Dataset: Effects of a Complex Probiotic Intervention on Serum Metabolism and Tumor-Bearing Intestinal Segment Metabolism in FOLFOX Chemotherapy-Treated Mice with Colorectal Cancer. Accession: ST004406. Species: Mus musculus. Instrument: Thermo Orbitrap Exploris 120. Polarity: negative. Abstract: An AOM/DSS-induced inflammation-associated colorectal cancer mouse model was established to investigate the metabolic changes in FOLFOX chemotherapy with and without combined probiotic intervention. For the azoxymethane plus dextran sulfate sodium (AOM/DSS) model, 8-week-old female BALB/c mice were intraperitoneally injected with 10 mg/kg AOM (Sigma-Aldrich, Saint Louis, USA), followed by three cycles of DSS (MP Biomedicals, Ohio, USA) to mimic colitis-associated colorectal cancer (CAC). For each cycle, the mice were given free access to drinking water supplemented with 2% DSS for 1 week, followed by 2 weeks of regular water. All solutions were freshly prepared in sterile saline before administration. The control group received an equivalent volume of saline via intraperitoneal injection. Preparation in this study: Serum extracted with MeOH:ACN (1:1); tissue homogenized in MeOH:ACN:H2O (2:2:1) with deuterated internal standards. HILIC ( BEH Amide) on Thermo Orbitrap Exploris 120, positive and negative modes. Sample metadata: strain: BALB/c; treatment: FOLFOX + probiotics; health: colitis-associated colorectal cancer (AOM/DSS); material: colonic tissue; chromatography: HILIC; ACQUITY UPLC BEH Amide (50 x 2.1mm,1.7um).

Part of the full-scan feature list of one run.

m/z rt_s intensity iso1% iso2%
286.972 34 2.4e5 - -
570.950 34 2.1e5 - -
295.962 34 1.6e5 - -
168.999 34 1.6e5 - -
687.875 34 1.4e5 - -
283.999 34 1.4e5 - -
112.999 34 1.3e5 - -
299.972 34 1.3e5 - -
270.993 34 1.2e5 - -
814.891 34 1.2e5 - -
531.298 34 1.1e5 - -
497.165 34 3.2e5 - -
898.543 34 1.9e5 - -
374.932 34 1.2e5 - -
195.997 35 6.5e5 - -
226.995 35 4.3e5 - -
241.071 35 2.0e5 - -
209.031 36 4.9e5 - -
442.243 36 3.8e5 - -
878.623 36 3.5e5 - -
142.050 36 2.0e5 - -
166.025 36 1.8e5 - -
179.055 36 1.6e5 - -
185.117 36 1.1e5 - -
855.583 36 6.0e5 50 -
85.837 36 5.1e5 - -
379.247 36 4.3e5 - -
122.024 36 9.3e4 - -
241.082 37 5.7e5 - -
854.585 37 5.1e5 - -
83.057 37 4.9e5 - -
760.525 37 4.4e5 - -
96.624 37 4.1e5 - -
83.281 37 4.0e5 - -
867.548 37 3.9e5 - -
811.519 37 3.2e5 - -
938.543 37 2.9e5 - -
809.503 37 2.8e5 - -
970.560 37 2.3e5 - -
116.043 37 2.2e5 - -
86.061 37 1.9e5 - -
829.567 37 1.9e5 - -
300.038 37 1.7e5 - -
173.117 37 1.7e5 - -
119.034 37 1.5e5 - -
260.033 37 1.5e5 - -
241.045 37 1.4e5 - -
239.076 37 1.1e5 - -
736.525 38 6.7e5 55 -
828.609 38 6.5e5 50 -
80.391 38 5.7e5 - -
800.579 38 5.1e5 43 -
744.491 38 4.8e5 - -
785.504 38 4.6e5 - -
83.394 38 3.5e5 - -
93.509 38 3.5e5 - -
913.553 38 3.2e5 57 -
162.055 38 3.1e5 - -
285.062 38 3.0e5 - -
830.626 38 2.8e5 - -
282.062 38 2.7e5 - -
939.563 38 2.5e5 72 -
937.552 38 2.3e5 - -
321.090 38 1.9e5 - -
242.056 38 1.8e5 - -
813.539 38 1.7e5 - -
83.505 38 1.7e5 - -
477.260 38 1.6e5 - -
858.618 38 1.5e5 - -
641.088 38 1.5e5 - -
972.576 38 1.3e5 - -
599.498 38 1.3e5 - -
794.574 38 7.1e5 - -
333.205 38 6.4e5 23 -
166.050 38 5.3e5 - -
93.845 38 5.0e5 - -
416.228 38 3.7e5 - -
93.621 38 3.4e5 - -
315.195 38 3.0e5 - -
708.494 38 2.5e5 - -
93.957 38 2.4e5 - -
537.317 38 2.3e5 - -
974.592 38 1.6e5 - -
93.733 38 1.5e5 - -
387.192 38 1.3e5 - -
233.154 38 1.2e5 - -
180.029 38 1.1e5 - -
80.503 38 1.1e5 - -
166.061 38 1.1e5 - -
173.035 38 1.1e5 - -
113.035 38 1.0e5 - -
85.059 38 9.7e4 - -
496.245 38 8.9e4 - -
183.102 38 8.8e4 - -
122.980 38 8.1e4 - -
88.012 38 7.7e4 - -
830.583 39 3.9e5 67 -
85.171 39 3.8e5 - -
694.478 39 3.7e5 40 -
832.601 39 3.3e5 46 -
255.581 39 2.7e5 - -
84.947 39 1.8e5 - -
85.283 39 1.7e5 - -
335.221 39 1.6e5 - -
106.041 39 1.5e5 - -
250.144 39 1.3e5 - -
332.266 39 7.3e4 - -
533.286 39 7.0e5 21 -
90.731 39 6.7e5 - -
91.066 39 4.0e5 - -
535.302 39 3.9e5 - -
512.266 39 3.6e5 - -
90.842 39 3.2e5 - -
696.494 39 2.8e5 35 -
84.723 39 2.6e5 - -
948.577 39 2.5e5 43 -
760.488 39 2.0e5 - -
103.003 39 2.0e5 - -
77.837 39 1.2e5 - -
177.990 39 1.1e5 - -
91.178 39 9.6e4 - -
451.244 39 8.4e4 - -
917.571 39 8.1e4 - -
267.232 39 7.5e4 - -
736.489 40 5.8e5 48 -
171.102 40 5.2e5 - -
223.027 40 2.9e5 - -
946.562 40 2.2e5 54 -
807.586 40 2.0e5 52 -
82.057 40 1.8e5 - -
239.128 40 1.0e5 - -
825.499 40 8.6e4 - -
164.071 40 6.7e4 - -
804.571 41 5.9e5 48 -
672.494 41 5.6e5 40 -
802.556 41 2.3e5 - -
165.040 41 2.1e5 - -
307.094 41 1.6e5 - -
164.035 41 8.4e4 - -
776.581 42 6.8e5 47 -
87.840 42 4.0e5 - -
88.064 42 2.3e5 - -
313.077 42 2.3e5 - -
101.060 42 2.0e5 - -
383.242 42 2.0e5 - -
817.534 42 1.8e5 - -
87.952 42 1.8e5 - -
82.505 42 1.8e5 - -
898.576 42 1.7e5 - -
95.025 42 1.4e5 - -
324.216 42 1.3e5 - -
82.281 42 1.2e5 - -
256.076 42 1.2e5 - -
88.176 42 1.1e5 - -
199.169 42 8.6e4 - -
227.066 42 5.9e5 - -
702.538 42 4.8e5 32 -
290.062 42 3.4e5 - -
287.087 42 3.1e5 - -
157.086 42 1.8e5 - -
109.040 42 1.7e5 - -
920.547 42 1.3e5 - -
728.520 42 1.1e5 - -
144.045 42 7.1e4 - -
165.019 42 6.6e4 - -
778.555 43 5.3e5 63 18
823.569 43 2.7e5 - -
900.596 43 2.7e5 37 -
131.071 43 2.5e5 - -
133.050 43 1.9e5 - -
776.542 43 1.9e5 - -
72.009 43 1.8e5 - -
916.566 43 1.6e5 - -
872.556 43 1.5e5 - -
922.568 43 1.3e5 - -
874.576 43 1.2e5 - -
890.549 43 1.1e5 - -
915.555 43 8.9e4 - -
804.516 43 8.9e4 - -
710.473 43 8.3e4 - -
730.534 43 7.8e4 - -
712.489 43 4.9e5 47 -
765.507 43 2.5e5 - -
483.271 43 2.2e5 - -
103.035 43 2.0e5 - -
674.509 43 1.8e5 - -
777.502 43 1.6e5 - -
779.517 43 1.5e5 - -
79.390 43 1.3e5 - -
187.133 43 1.1e5 - -
79.614 43 1.0e5 - -
84.950 43 8.8e4 - -
803.517 43 7.7e4 - -
151.060 44 5.6e5 - -
481.255 44 2.2e5 - -
122.981 44 1.1e5 - -
180.033 45 3.1e5 - -
381.124 45 2.6e5 - -
297.064 45 2.4e5 - -
805.533 45 1.5e5 54 -
